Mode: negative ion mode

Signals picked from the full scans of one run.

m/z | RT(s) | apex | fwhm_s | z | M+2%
602.996 | 54 | 1.3e2 | 5 | - | -
316.737 | 55 | 3.4e2 | 5 | - | -
318.738 | 55 | 1.5e2 | 5 | - | -
565.042 | 55 | 5.4e2 | 13 | 1 | -
126.905 | 55 | 9.0e1 | 5 | - | -
738.924 | 55 | 7.4e1 | 5 | - | -
700.976 | 55 | 5.9e1 | 4 | - | -
606.065 | 56 | 1.4e2 | 5 | - | -
232.888 | 56 | 2.3e2 | 6 | - | -
710.933 | 56 | 1.3e2 | 4 | - | -
781.202 | 57 | 4.7e2 | 2 | - | -
404.100 | 57 | 4.4e2 | 2 | - | -
377.080 | 57 | 4.2e2 | 2 | 1 | -
575.005 | 57 | 3.9e2 | 3 | 1 | -
819.142 | 57 | 3.8e2 | 2 | 1 | -
917.128 | 57 | 3.1e2 | 3 | - | -
422.022 | 57 | 2.4e2 | 2 | 1 | -
601.126 | 57 | 2.3e2 | 2 | - | -
390.050 | 57 | 2.0e2 | 2 | - | -
955.068 | 57 | 1.8e2 | 3 | - | -
920.100 | 57 | 1.2e2 | 3 | - | -
242.075 | 57 | 1.0e2 | 2 | - | -
913.260 | 57 | 1.0e2 | 3 | - | -
310.949 | 57 | 7.6e1 | 3 | - | -
945.105 | 57 | 7.6e1 | 3 | - | -
879.183 | 57 | 6.8e1 | 2 | - | -
605.181 | 57 | 6.2e1 | 2 | - | -
737.061 | 57 | 5.8e1 | 3 | - | -
439.075 | 57 | 1.9e3 | 3 | 1 | 8
341.103 | 57 | 8.1e2 | 4 | 1 | -
175.021 | 57 | 6.3e2 | 3 | - | -
436.037 | 57 | 5.6e2 | 2 | 1 | -
115.001 | 57 | 2.9e2 | 3 | - | -
540.046 | 57 | 2.8e2 | 3 | - | -
337.075 | 57 | 2.8e2 | 2 | - | -
179.056 | 57 | 1.3e2 | 3 | - | -
571.961 | 57 | 8.4e1 | 2 | 1 | -
491.987 | 57 | 6.8e1 | 4 | - | -
612.952 | 57 | 5.5e1 | 7 | - | -
146.044 | 58 | 5.5e1 | 4 | - | -
133.012 | 59 | 1.8e2 | 9 | - | -
603.003 | 60 | 7.5e1 | 4 | - | -
422.019 | 79 | 1.7e2 | 3 | 1 | -
390.050 | 81 | 1.2e2 | 5 | - | -
337.074 | 82 | 1.2e2 | 5 | 1 | -
1024.135 | 85 | 6.5e1 | 9 | - | -
456.946 | 85 | 6.5e1 | 11 | - | -
756.010 | 86 | 9.7e1 | 8 | - | -
361.025 | 86 | 7.0e1 | 3 | - | -
718.013 | 86 | 6.7e1 | 7 | - | -
359.021 | 88 | 5.8e2 | 12 | - | -
344.030 | 88 | 1.3e2 | 9 | - | -
666.073 | 88 | 1.1e2 | 6 | - | -
667.067 | 88 | 7.9e1 | 5 | 1 | 26
457.955 | 88 | 5.6e1 | 13 | - | -
703.060 | 89 | 1.4e2 | 3 | 1 | 46
210.088 | 89 | 6.7e1 | 6 | - | -
143.044 | 89 | 6.0e1 | 6 | - | -
306.072 | 89 | 5.0e2 | 8 | 1 | -
272.085 | 89 | 1.6e2 | 8 | - | -
254.077 | 89 | 9.1e1 | 7 | - | -
128.033 | 90 | 5.9e1 | 7 | - | -
137.008 | 92 | 5.5e1 | 35 | - | -
540.047 | 93 | 2.9e2 | 6 | 1 | -
456.943 | 97 | 8.2e1 | 14 | - | -
436.037 | 98 | 3.1e2 | 8 | 1 | -
274.988 | 101 | 6.6e1 | 9 | - | -
359.024 | 101 | 8.9e2 | 14 | - | -
1130.009 | 101 | 7.3e1 | 6 | - | -
358.005 | 102 | 2.8e3 | 24 | - | -
360.018 | 102 | 8.3e2 | 14 | - | -
755.010 | 102 | 6.1e2 | 10 | 1 | 31
769.967 | 102 | 1.6e2 | 9 | 1 | 26
361.031 | 102 | 1.2e2 | 7 | - | -
526.941 | 102 | 1.0e2 | 5 | - | -
690.013 | 102 | 8.0e1 | 5 | - | -
739.038 | 103 | 9.4e1 | 10 | 1 | -
161.984 | 103 | 6.5e1 | 12 | - | -
330.116 | 110 | 6.9e1 | 4 | - | -
764.216 | 112 | 6.0e1 | 4 | - | -
611.137 | 114 | 3.8e2 | 4 | 1 | 16
513.139 | 114 | 1.4e2 | 6 | - | -
404.064 | 116 | 5.7e1 | 4 | - | -
515.159 | 118 | 1.2e2 | 4 | 1 | -
763.205 | 119 | 1.8e2 | 3 | 1 | -
451.049 | 120 | 5.3e1 | 4 | - | -
452.046 | 120 | 8.6e1 | 4 | - | -
358.023 | 120 | 6.4e1 | 5 | - | -
450.051 | 121 | 4.4e2 | 4 | - | -
647.201 | 121 | 1.2e2 | 3 | - | -
685.175 | 123 | 5.5e1 | 3 | - | -
340.123 | 131 | 1.1e2 | 2 | - | -
137.008 | 133 | 5.8e1 | 37 | - | -
470.960 | 135 | 1.2e2 | 3 | - | -
873.183 | 135 | 6.6e1 | 2 | - | -
783.039 | 135 | 4.2e2 | 6 | 1 | 36
800.994 | 135 | 1.3e2 | 3 | - | -
719.039 | 135 | 7.3e1 | 4 | - | -
896.967 | 136 | 1.1e2 | 5 | - | -
796.002 | 136 | 7.7e1 | 4 | - | -
790.141 | 136 | 6.2e1 | 4 | - | -
1144.087 | 136 | 6.1e1 | 4 | 1 | -
1140.112 | 136 | 5.3e1 | 4 | - | -
371.992 | 136 | 3.8e3 | 4 | - | -
825.040 | 136 | 1.2e3 | 3 | 1 | 29
1172.054 | 136 | 1.0e3 | 5 | 1 | 54
1171.047 | 136 | 6.8e2 | 5 | - | -
259.009 | 136 | 6.5e2 | 5 | - | -
665.130 | 136 | 6.0e2 | 4 | 1 | 22
1118.136 | 136 | 3.5e2 | 3 | - | -
534.095 | 136 | 1.7e2 | 4 | - | -
209.988 | 136 | 1.2e2 | 4 | - | -
878.960 | 136 | 1.1e2 | 5 | 1 | -
895.967 | 136 | 9.7e1 | 5 | - | -
614.045 | 136 | 9.0e1 | 2 | - | -
1544.094 | 136 | 8.5e1 | 4 | - | -
260.017 | 136 | 6.3e1 | 4 | - | -
1181.070 | 136 | 6.0e1 | 5 | - | -
1251.006 | 136 | 5.9e1 | 4 | - | -
469.999 | 136 | 5.4e1 | 3 | - | -
261.008 | 136 | 5.4e1 | 4 | - | -
451.992 | 137 | 3.5e3 | 3 | 1 | 15
373.018 | 137 | 3.4e3 | 4 | - | -
745.082 | 137 | 3.4e3 | 3 | 1 | 25
374.021 | 137 | 3.3e3 | 4 | 1 | -
372.628 | 137 | 2.6e3 | 3 | - | -
372.486 | 137 | 2.3e3 | 4 | - | -
372.323 | 137 | 1.2e3 | 3 | - | -
130.031 | 137 | 6.7e2 | 3 | 1 | 5
274.987 | 137 | 3.6e2 | 5 | - | -
373.259 | 137 | 3.1e2 | 3 | - | -
531.955 | 137 | 3.0e2 | 3 | - | -
374.594 | 137 | 3.0e2 | 3 | - | -
241.000 | 137 | 2.8e2 | 4 | - | -
904.999 | 137 | 2.1e2 | 2 | 1 | -
290.981 | 137 | 2.0e2 | 5 | - | -
373.607 | 137 | 1.6e2 | 2 | - | -
1198.088 | 137 | 1.5e2 | 3 | - | -
292.084 | 137 | 1.0e2 | 4 | 1 | -
749.079 | 137 | 1.0e2 | 4 | - | -
1180.048 | 137 | 7.5e1 | 5 | - | -
1200.105 | 137 | 7.4e1 | 4 | - | -
1546.109 | 137 | 7.3e1 | 4 | - | -
533.953 | 137 | 7.1e1 | 3 | - | -
1491.199 | 137 | 5.7e1 | 3 | - | -
532.951 | 137 | 5.6e1 | 3 | - | -
145.048 | 137 | 5.4e1 | 5 | - | -
195.030 | 138 | 1.6e2 | 5 | - | -
1142.099 | 138 | 1.4e2 | 5 | 1 | 46
227.021 | 138 | 1.3e2 | 4 | - | -
877.958 | 138 | 1.1e2 | 5 | - | -
1156.086 | 138 | 9.4e1 | 5 | - | -
194.013 | 138 | 9.3e1 | 4 | - | -
1170.058 | 138 | 8.7e1 | 5 | - | -
1515.149 | 138 | 5.8e1 | 4 | 1 | -
1135.171 | 138 | 5.4e1 | 4 | 1 | -
797.995 | 139 | 1.1e3 | 6 | 1 | 24
769.051 | 139 | 3.7e2 | 5 | - | -
767.069 | 139 | 3.2e2 | 6 | 1 | -
1282.198 | 139 | 1.8e2 | 2 | 1 | 56
771.040 | 139 | 9.7e1 | 2 | 1 | -
802.005 | 139 | 6.4e1 | 5 | - | -
909.160 | 139 | 2.9e2 | 3 | - | -
718.042 | 139 | 2.4e2 | 7 | - | -
785.041 | 139 | 1.3e2 | 5 | 1 | -
248.847 | 139 | 6.9e1 | 3 | - | -
911.157 | 140 | 8.5e1 | 3 | - | -
536.107 | 140 | 1.4e2 | 3 | - | -
418.078 | 142 | 1.4e2 | 4 | - | -
466.065 | 143 | 5.4e1 | 3 | - | -
464.067 | 144 | 2.9e2 | 2 | - | -
303.068 | 148 | 1.3e2 | 3 | - | -
338.084 | 154 | 1.1e2 | 4 | - | -
164.068 | 154 | 7.7e1 | 2 | - | -
463.044 | 155 | 2.5e2 | 3 | 1 | 12
479.035 | 155 | 2.3e2 | 4 | - | -
477.024 | 155 | 2.3e2 | 3 | 1 | -
315.070 | 160 | 1.7e2 | 3 | - | -
376.049 | 160 | 7.0e1 | 3 | - | -
374.052 | 161 | 4.4e2 | 4 | - | -
375.061 | 161 | 6.5e1 | 3 | - | -
322.086 | 161 | 6.2e1 | 2 | - | -
137.007 | 162 | 5.9e1 | 25 | - | -
138.054 | 166 | 9.5e1 | 3 | - | -
504.082 | 168 | 6.6e1 | 3 | 1 | -
478.078 | 172 | 1.8e3 | 3 | 1 | 20
727.189 | 178 | 1.3e2 | 3 | - | -
387.056 | 179 | 4.5e2 | 3 | - | -
388.055 | 179 | 3.5e2 | 3 | - | -
137.005 | 184 | 5.4e1 | 4 | - | -
436.036 | 188 | 5.5e2 | 4 | 1 | 17
422.041 | 188 | 4.7e2 | 3 | - | -
421.046 | 188 | 4.5e2 | 3 | - | -
518.955 | 188 | 8.9e1 | 3 | - | -
423.039 | 189 | 7.3e1 | 3 | - | -
137.008 | 189 | 5.4e1 | 8 | - | -
323.126 | 190 | 1.0e3 | 3 | - | -
324.135 | 190 | 1.9e2 | 3 | - | -
700.181 | 190 | 8.2e1 | 2 | - | -
285.054 | 193 | 8.1e2 | 3 | - | -
